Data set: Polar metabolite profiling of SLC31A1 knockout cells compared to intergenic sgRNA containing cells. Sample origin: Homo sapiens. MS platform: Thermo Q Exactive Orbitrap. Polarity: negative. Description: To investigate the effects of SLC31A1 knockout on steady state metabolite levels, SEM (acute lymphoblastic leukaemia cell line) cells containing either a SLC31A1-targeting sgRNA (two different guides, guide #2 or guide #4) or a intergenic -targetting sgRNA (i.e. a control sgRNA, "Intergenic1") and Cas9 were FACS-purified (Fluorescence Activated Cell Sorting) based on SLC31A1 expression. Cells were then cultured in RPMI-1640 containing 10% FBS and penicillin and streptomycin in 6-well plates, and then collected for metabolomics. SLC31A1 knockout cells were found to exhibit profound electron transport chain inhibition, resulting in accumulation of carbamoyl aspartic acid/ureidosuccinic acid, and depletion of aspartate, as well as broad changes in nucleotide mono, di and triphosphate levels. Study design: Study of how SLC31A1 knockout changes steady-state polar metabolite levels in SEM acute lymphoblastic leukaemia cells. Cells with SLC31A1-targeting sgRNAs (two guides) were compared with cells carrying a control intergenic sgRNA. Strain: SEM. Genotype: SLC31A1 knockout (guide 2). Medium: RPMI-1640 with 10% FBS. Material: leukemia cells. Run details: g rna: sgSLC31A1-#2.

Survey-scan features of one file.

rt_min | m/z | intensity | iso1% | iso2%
2.34 | 426.955 | 1.6e5 | - | -
2.36 | 125.988 | 1.4e6 | - | -
2.36 | 178.984 | 8.2e5 | - | -
2.36 | 197.012 | 6.2e5 | - | -
2.36 | 127.985 | 4.8e5 | - | -
2.36 | 178.981 | 3.5e5 | - | -
2.36 | 169.098 | 3.1e5 | - | -
2.36 | 200.979 | 2.3e5 | - | -
2.36 | 232.024 | 2.2e5 | - | -
2.36 | 366.970 | 1.5e5 | - | -
2.36 | 87.045 | 1.3e5 | - | -
2.38 | 123.008 | 2.4e5 | - | -
2.38 | 150.997 | 2.0e5 | - | -
2.38 | 121.041 | 1.5e5 | - | -
2.38 | 178.976 | 1.4e5 | - | -
2.38 | 262.974 | 1.1e5 | - | -
2.38 | 199.982 | 9.8e4 | - | -
2.39 | 162.993 | 4.2e5 | - | -
2.39 | 222.970 | 4.0e5 | - | -
2.39 | 152.035 | 3.2e5 | - | -
2.39 | 367.031 | 3.1e5 | - | -
2.39 | 237.051 | 1.6e5 | - | -
2.39 | 121.998 | 9.3e4 | - | -
2.41 | 135.056 | 1.4e6 | - | -
2.41 | 199.008 | 3.4e5 | - | -
2.41 | 165.067 | 1.7e5 | - | -
2.41 | 336.996 | 1.6e5 | - | -
2.41 | 150.987 | 1.2e5 | - | -
2.43 | 172.991 | 3.5e5 | - | -
2.43 | 137.036 | 2.5e5 | - | -
2.43 | 313.057 | 1.8e5 | - | -
2.43 | 421.017 | 1.5e5 | - | -
2.45 | 151.040 | 5.7e5 | - | -
2.45 | 121.983 | 5.7e5 | - | -
2.45 | 448.979 | 3.3e5 | - | -
2.45 | 179.011 | 1.0e5 | - | -
2.47 | 222.970 | 4.4e5 | - | -
2.47 | 136.017 | 2.6e5 | - | -
2.47 | 194.004 | 2.2e5 | - | -
2.47 | 151.001 | 2.1e5 | - | -
